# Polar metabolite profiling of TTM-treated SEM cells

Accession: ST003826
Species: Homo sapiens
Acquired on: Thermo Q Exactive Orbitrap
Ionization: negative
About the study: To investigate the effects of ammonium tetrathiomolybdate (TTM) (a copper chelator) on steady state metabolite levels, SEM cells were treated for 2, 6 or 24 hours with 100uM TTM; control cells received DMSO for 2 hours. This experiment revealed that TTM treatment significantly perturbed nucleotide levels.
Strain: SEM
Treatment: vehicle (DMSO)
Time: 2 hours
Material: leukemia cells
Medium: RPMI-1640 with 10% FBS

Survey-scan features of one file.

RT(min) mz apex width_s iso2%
6.23 812.921 5.0e6 93 -
6.46 75.009 7.5e6 10 -
6.50 163.024 9.2e6 18 -
6.50 335.043 3.8e6 10 -
6.54 75.009 8.0e6 8 -
6.54 129.019 4.4e6 14 -
6.54 287.040 4.2e6 17 -
6.56 128.035 2.6e7 10 -
6.57 364.990 1.9e8 10 8
6.59 173.009 8.3e7 12 1
6.59 263.040 1.8e7 10 2
6.59 119.035 1.8e7 5 -
6.59 273.999 1.2e7 10 8
6.59 111.008 7.1e6 12 -
6.59 321.000 6.0e6 12 12
6.59 317.051 4.8e6 13 -
6.59 147.030 4.5e6 9 -
6.59 146.046 4.2e6 9 -
6.59 291.052 3.9e6 13 -
6.59 230.010 3.6e6 9 -
6.61 335.061 6.4e7 15 -
6.61 89.024 3.4e7 5 -
6.61 152.035 1.4e7 9 -
6.61 193.035 1.1e7 9 -
6.61 258.061 6.4e6 8 -
6.61 201.040 5.6e6 9 -
6.61 177.040 4.7e6 14 -
6.61 321.063 4.4e6 8 -
6.61 247.062 3.5e6 6 -
6.61 139.999 3.5e6 8 -
6.63 305.051 6.1e6 27 -
6.63 275.040 4.8e6 10 -
6.65 89.024 7.4e7 5 1
6.65 119.035 1.8e7 7 -
6.65 138.986 1.5e7 16 -
6.67 153.996 5.1e7 8 -
6.69 199.024 2.4e7 9 1
6.69 207.051 9.6e6 15 -
6.69 217.035 5.4e6 28 -
6.71 265.056 4.5e6 13 -
6.71 173.026 4.3e6 9 -
6.73 75.009 6.5e7 3 -
6.73 89.024 6.4e7 8 -
6.73 293.051 4.6e7 44 2
6.73 159.010 3.0e7 3 -
6.77 99.009 1.9e7 6 5
6.77 245.010 6.0e6 10 -
6.77 556.981 3.8e6 7 -
6.77 247.026 3.7e6 27 -
6.79 75.009 1.3e8 5 1
6.79 159.010 6.7e7 9 64
6.79 158.014 1.7e7 12 17
6.79 331.011 1.3e7 9 -
6.81 323.025 3.5e6 9 -
6.83 362.053 4.6e6 10 -
6.84 192.051 2.8e7 16 1
6.92 790.940 4.6e6 5 -
7.00 191.019 7.3e6 17 -
7.00 129.019 6.0e6 18 -
7.00 233.030 4.2e6 17 -
7.00 171.041 4.1e6 20 -
7.02 323.061 6.6e6 18 -
7.02 261.061 4.5e6 30 -
7.06 229.986 3.6e6 6 -
7.11 114.056 1.4e7 15 -
7.13 333.018 6.6e6 17 8
7.13 94.980 6.1e6 35 -
7.13 231.050 4.6e6 37 -
7.17 105.019 1.0e8 3 -
7.17 277.037 6.9e6 9 -
7.17 249.042 4.2e6 6 -
7.25 107.023 8.0e6 5 -
7.29 105.019 1.3e9 6 -
7.29 94.980 6.5e6 15 -
7.34 105.019 1.6e9 13 1
7.34 119.035 6.8e6 13 -
7.38 253.001 5.5e7 18 -
7.38 341.018 3.7e7 10 -
7.38 257.981 3.3e7 5 17
7.38 234.991 1.8e7 6 -
7.38 130.014 1.5e7 5 -
7.38 105.016 1.0e7 13 -
7.38 138.986 4.4e6 6 -
7.40 219.031 4.8e8 28 2
7.40 218.035 1.2e8 28 -
7.46 89.024 8.4e6 6 -
7.46 330.979 4.5e6 24 -
7.56 192.051 1.6e7 18 2
7.59 127.003 1.2e7 17 -
7.59 306.063 7.9e6 14 -
7.59 403.060 5.6e6 21 -
7.61 191.039 4.0e6 25 -
7.63 189.021 3.1e7 14 1
7.63 170.993 1.0e7 21 -
7.63 94.980 9.1e6 15 -
7.63 304.048 9.0e6 15 -
7.63 188.024 7.6e6 13 -
7.63 215.019 5.0e6 20 -
7.65 75.009 1.7e7 21 -
7.65 305.068 5.8e6 13 -
7.65 275.021 4.5e6 15 -
7.65 131.035 4.5e6 8 -
7.67 135.030 1.4e8 6 -
7.67 190.035 5.7e7 27 -
7.67 130.014 4.7e7 17 -
7.69 88.004 1.3e7 7 -
7.71 94.980 9.5e6 33 -
7.71 161.009 6.0e6 23 -
7.73 249.042 1.4e8 13 2
7.73 248.045 3.5e7 13 31
7.73 336.074 6.8e6 10 -
7.73 283.012 4.8e6 13 -
7.73 334.058 4.8e6 10 -
7.73 305.032 4.4e6 14 -
7.73 335.077 4.1e6 10 -
7.75 88.004 1.3e7 5 -
7.77 163.024 9.3e7 5 -
7.77 366.085 4.8e6 12 -
7.77 291.071 4.2e6 26 -
7.79 222.061 2.1e7 13 2
7.79 201.040 1.3e7 16 -
7.81 402.991 5.4e6 18 9
7.81 229.958 3.5e6 18 13
7.83 394.079 4.7e6 8 -
7.84 277.037 5.4e7 13 -
7.84 276.040 1.3e7 12 -
7.84 257.981 9.4e6 8 -
7.88 334.046 3.7e7 9 -
7.88 373.069 5.5e6 8 -
7.90 163.024 5.1e8 6 -
7.90 335.042 1.5e8 9 3
7.92 165.040 2.0e8 5 -
7.92 365.083 1.5e7 13 -
7.92 349.038 5.4e6 13 -
7.92 369.013 5.4e6 9 -
7.94 307.047 1.7e8 22 -
7.94 337.058 7.8e7 9 2
7.94 201.051 7.5e7 14 1
7.94 306.051 4.1e7 18 -
7.94 327.056 2.3e7 15 -
7.94 336.061 1.9e7 9 -
7.94 104.007 5.4e6 15 -
7.94 263.057 4.4e6 20 -
7.94 219.050 3.8e6 16 -
7.96 75.009 1.2e7 10 -
7.96 338.077 5.7e6 11 -
7.98 341.018 1.2e7 17 -
7.98 163.019 4.3e6 16 -
7.98 163.032 4.2e6 21 -
7.98 101.024 3.9e6 17 -
8.00 257.981 2.3e7 3 -
8.00 339.073 2.2e7 11 -
8.02 163.025 6.8e8 16 1
8.02 103.003 1.5e8 18 -
8.02 135.023 1.7e7 7 -
8.02 117.019 9.9e6 5 -
8.04 137.034 3.3e7 6 -
8.04 329.072 1.7e7 13 -
8.04 459.044 8.5e6 11 -
8.04 135.021 6.0e6 9 -
8.05 165.040 7.7e8 15 1
8.05 279.052 7.7e8 29 -
8.05 278.056 2.0e8 24 -
8.05 313.023 5.1e7 13 3
8.05 135.024 3.0e7 9 -
8.05 295.012 1.8e7 10 -
8.05 310.066 1.7e7 17 -
8.05 299.061 1.5e7 15 -
8.05 245.043 7.9e6 10 -
8.05 343.033 7.3e6 13 -
8.05 331.088 6.5e6 9 -
8.05 323.007 4.9e6 11 -
8.05 391.000 3.7e6 15 -
8.05 325.023 3.7e6 10 -
8.07 271.066 3.6e7 11 -
8.07 75.009 2.8e7 9 -
8.07 431.049 1.3e7 9 -
8.07 89.024 1.2e7 16 -
8.07 147.030 6.6e6 61 -
8.07 301.077 5.3e6 8 -
8.07 163.017 4.9e6 18 -
8.09 135.030 3.6e9 17 1
8.09 117.019 1.5e7 10 -
8.13 281.056 1.6e7 29 -
8.13 135.072 3.9e6 14 -
8.19 129.019 1.9e7 5 -
8.19 279.040 3.8e6 20 -
8.30 334.046 1.3e7 15 -
8.30 117.019 6.6e6 9 -
8.30 363.037 6.5e6 15 -
8.30 357.067 4.1e6 11 -
8.32 191.019 8.4e7 12 1
8.32 129.019 7.1e7 13 -
8.32 335.042 5.3e7 15 3
8.32 96.970 2.1e7 18 -
8.32 383.046 1.7e7 9 -
8.32 355.051 8.9e6 11 -
8.32 98.967 7.3e6 20 -
8.32 85.029 5.3e6 10 -
8.32 321.082 5.2e6 20 -
8.32 391.032 4.1e6 10 -
8.32 235.045 4.1e6 16 -
8.38 319.067 4.0e6 32 -
8.44 231.050 1.0e7 16 -
8.44 197.808 5.4e6 5 -
8.44 195.810 4.5e6 5 -
8.57 75.009 6.7e6 5 -
8.59 197.807 6.0e6 5 -
8.59 195.810 4.8e6 6 -
8.61 136.033 3.2e7 14 -
8.61 165.032 6.1e6 8 -
8.63 237.061 8.1e6 31 -
8.63 195.051 6.4e6 26 -
8.63 329.072 6.0e6 20 -
8.63 311.067 5.2e6 18 -
8.65 165.040 1.2e9 7 -
8.65 105.019 1.7e7 13 -
8.65 75.009 6.5e6 7 -
8.65 343.033 5.1e6 17 -
8.65 353.070 3.9e6 14 -
8.65 357.067 3.7e6 13 -
8.69 331.087 1.9e7 10 -
8.69 165.033 9.4e6 12 -
8.71 339.073 3.3e8 13 3
8.71 338.077 8.7e7 13 -
8.71 308.067 4.8e7 22 -
8.71 371.019 3.5e7 22 5
8.71 337.058 2.9e7 26 8
8.71 196.025 1.8e7 15 -
8.71 331.071 1.8e7 68 -
8.71 336.062 7.5e6 25 -
8.71 165.046 4.9e6 16 -
8.71 373.044 3.8e6 13 -
8.73 309.063 2.0e8 22 -
8.73 365.053 1.4e7 26 -
8.73 193.035 1.0e7 18 4
8.73 165.034 8.9e6 8 -
8.73 166.998 4.3e6 18 -
8.74 136.033 1.7e7 10 -
8.76 75.009 5.5e6 14 -
8.82 115.003 5.1e6 14 -
8.94 257.981 3.9e6 5 -
8.97 94.980 9.4e6 14 -
9.01 293.051 3.7e7 66 -
9.01 217.046 1.6e7 12 -
9.03 217.035 9.6e6 17 -
9.03 467.084 6.7e6 18 4
9.03 128.035 5.5e6 6 -
9.05 145.062 3.6e7 12 -
9.05 124.007 2.4e7 14 5
9.09 349.077 5.2e7 29 3
9.17 131.046 7.6e6 14 -
9.19 94.980 1.4e7 98 -
9.19 200.056 4.8e6 16 -
9.26 279.052 1.5e7 5 -
9.26 188.056 4.0e6 12 -
9.26 278.056 3.6e6 5 -
9.28 379.088 7.4e7 32 -
9.28 245.030 6.8e6 35 -
9.28 161.045 6.4e6 13 -
9.30 133.014 3.7e6 32 -
9.36 226.035 5.3e6 30 -
9.40 244.046 4.7e6 29 -
9.42 394.965 2.5e8 5 8
9.42 135.030 6.5e7 22 -
9.42 279.052 4.0e7 3 -
9.42 309.063 2.3e7 5 -
9.42 306.985 1.8e7 5 8
9.42 307.047 1.6e7 5 -
9.42 278.056 9.6e6 3 -
9.42 169.991 7.5e6 5 -
9.42 350.975 6.7e6 6 -
9.42 152.989 6.3e6 5 -
9.42 138.986 5.8e6 5 -
9.42 308.067 5.1e6 5 -
9.42 335.042 4.2e6 5 -
9.42 306.053 3.6e6 12 -
9.42 426.937 3.5e6 5 -
9.46 409.098 3.1e7 39 4
9.46 255.014 9.9e6 16 -
9.46 177.040 7.0e6 16 -
9.46 351.093 4.1e6 22 -
9.46 229.976 3.6e6 16 -
9.46 211.024 3.6e6 17 -
9.47 323.062 1.1e7 36 3
9.49 203.019 1.5e7 20 -
9.49 277.056 9.2e6 25 -
9.49 326.051 6.9e6 10 -
9.49 304.067 6.4e6 14 -
9.51 146.046 2.3e8 12 1
9.51 128.035 3.6e7 16 -
9.51 305.051 1.2e7 21 -
9.51 102.056 1.0e7 10 -
9.51 235.045 5.9e6 41 -
9.51 104.035 4.3e6 17 -
9.51 347.062 4.1e6 17 -
9.53 199.024 4.3e6 43 -
9.55 207.051 1.3e7 13 -
9.55 198.040 3.6e6 29 -
9.57 275.040 2.3e7 13 2
9.57 247.045 1.7e7 36 -
9.57 197.009 9.0e6 17 -
9.57 319.067 6.1e6 20 -
9.57 262.056 4.4e6 13 -
9.59 174.040 4.6e7 12 1
9.65 229.035 5.9e6 17 -
9.67 134.046 9.0e6 16 -
9.69 153.996 2.6e7 14 4
9.69 333.046 1.9e7 15 31
9.69 132.030 9.9e6 12 -
9.70 201.040 4.4e7 10 1
9.70 147.030 1.6e7 39 -
9.70 265.056 1.3e7 14 -
9.70 193.035 8.2e6 12 -
9.70 182.058 4.2e6 39 -
9.72 75.009 4.6e7 6 -
9.72 503.054 4.0e7 14 7
9.72 304.060 1.2e7 13 -
9.72 164.056 7.6e6 5 -
9.72 506.058 6.3e6 13 7
9.72 365.053 4.1e6 13 -
9.72 289.056 3.5e6 48 -
9.78 75.009 6.8e7 12 1
9.78 191.019 3.8e7 15 1
9.80 391.032 4.9e6 12 -
9.84 364.069 6.5e6 15 4
9.84 426.022 6.4e6 18 4
9.86 212.020 1.4e7 20 -
9.86 187.024 9.0e6 33 -
9.86 141.019 5.2e6 16 -
9.92 163.025 2.0e7 5 -
9.92 221.030 4.8e6 16 -
9.94 274.056 2.5e7 17 2
9.94 135.030 2.1e7 32 -
9.94 277.943 5.8e6 18 9
9.94 304.067 5.0e6 18 -
9.94 223.045 3.5e6 13 -
9.99 606.074 1.1e7 15 6
9.99 291.035 6.7e6 14 -
9.99 320.062 6.3e6 16 -
9.99 264.072 4.4e6 27 -
9.99 182.009 4.3e6 39 -
9.99 133.014 4.0e6 12 -
9.99 439.109 3.6e6 54 -
10.01 164.056 5.8e7 21 1
10.01 222.061 3.6e6 18 -
10.03 89.024 6.9e6 14 -
10.05 117.019 1.2e7 13 -
10.07 261.061 1.7e7 22 -
10.09 163.025 8.7e7 16 1
10.09 228.051 3.5e6 17 -
10.13 153.997 1.4e7 10 -
10.15 231.050 4.7e7 9 1
10.17 157.014 6.6e6 10 -
10.17 279.052 4.4e6 5 -
10.20 335.061 5.4e6 27 -
10.20 173.009 4.2e6 10 -
10.20 177.040 3.9e6 24 -
10.22 153.997 1.4e7 9 -
10.22 281.051 7.2e6 15 -
10.22 145.014 6.6e6 15 -
10.26 128.035 6.6e6 5 -
10.28 325.077 1.5e7 17 3
10.30 163.025 7.7e7 13 -
10.30 75.009 2.8e7 6 1
10.32 207.014 7.3e7 15 2
10.32 415.036 2.2e7 12 4
10.34 75.009 3.1e7 12 -
10.36 423.022 1.8e7 14 3
10.36 422.026 4.5e6 14 -
10.40 394.965 1.9e8 5 8
10.40 153.997 2.6e7 6 -
10.40 257.981 2.1e7 5 -
10.40 279.052 1.6e7 3 -
10.40 171.030 1.4e7 12 -
10.40 306.985 1.3e7 5 9
10.40 351.037 6.9e6 6 -
10.40 215.019 5.9e6 12 -
10.40 169.991 5.2e6 5 -
10.40 307.047 4.8e6 6 -
10.40 146.046 4.1e6 5 -
10.40 152.989 3.9e6 5 -
10.40 350.975 3.8e6 5 -
10.42 105.019 2.6e7 16 -
10.44 242.030 7.9e6 13 -
10.44 205.035 5.8e6 14 -
10.46 307.067 5.6e6 13 -
10.46 133.014 4.2e6 3 -
10.47 103.003 1.2e7 13 -
10.53 187.024 7.4e6 13 -
10.53 234.061 6.1e6 14 -
10.53 175.024 5.9e6 22 -
10.55 133.014 9.7e7 5 -
10.55 163.024 7.1e7 7 -
10.55 153.996 1.5e7 7 -
10.57 105.019 1.5e8 19 1
10.59 177.004 2.2e7 17 1
10.59 321.027 6.6e6 16 -
10.59 355.015 4.2e6 15 -
10.61 134.017 4.6e6 14 -
